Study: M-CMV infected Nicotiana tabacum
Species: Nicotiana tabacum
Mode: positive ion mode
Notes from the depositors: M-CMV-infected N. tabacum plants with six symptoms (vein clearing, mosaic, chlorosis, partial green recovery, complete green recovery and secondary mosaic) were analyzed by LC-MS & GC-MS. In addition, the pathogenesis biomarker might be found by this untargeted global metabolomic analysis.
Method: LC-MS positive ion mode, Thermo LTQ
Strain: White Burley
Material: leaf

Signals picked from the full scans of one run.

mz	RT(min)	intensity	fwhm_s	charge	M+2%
676.7	5.78	1.8e4	4	-	-
678.9	5.78	1.7e4	3	-	-
961.6	5.78	1.7e4	8	-	-
997.1	5.78	1.6e4	7	-	-
845.9	5.78	1.4e4	7	-	-
885.6	5.78	3.3e4	8	-	-
906.5	5.78	3.1e4	10	-	-
957.8	5.78	2.5e4	6	1	-
934.7	5.78	2.2e4	9	-	-
614.1	5.78	2.1e4	7	-	-
784.8	5.78	2.0e4	12	-	-
601.6	5.79	5.6e4	2	1	17
928.6	5.79	5.0e4	18	1	-
827.8	5.79	4.9e4	9	-	-
822.6	5.79	2.9e4	6	-	-
892.0	5.79	2.3e4	11	1	-
935.7	5.79	2.2e4	10	1	-
783.7	5.79	2.2e4	3	-	-
968.3	5.79	2.2e4	3	-	-
761.9	5.79	1.6e4	3	-	-
890.0	5.79	1.5e4	3	-	-
270.4	5.79	1.4e4	1	-	-
666.8	5.79	1.4e4	6	-	-
973.7	5.80	4.9e4	4	1	-
228.2	5.80	3.7e4	2	-	-
907.7	5.80	3.1e4	7	-	-
704.9	5.80	2.6e4	10	-	-
369.3	5.80	2.1e4	6	-	-
600.6	5.80	2.0e4	3	-	-
623.6	5.80	1.8e4	3	1	-
967.9	5.80	1.6e4	3	-	-
516.4	5.80	1.4e4	5	1	-
696.3	5.80	6.8e4	10	-	-
848.7	5.80	6.5e4	6	-	-
374.2	5.80	3.7e4	3	-	-
379.4	5.80	3.2e4	2	1	-
303.5	5.80	2.7e4	4	-	-
933.8	5.80	2.4e4	13	-	-
833.8	5.80	2.2e4	14	-	-
609.5	5.81	6.0e4	2	1	23
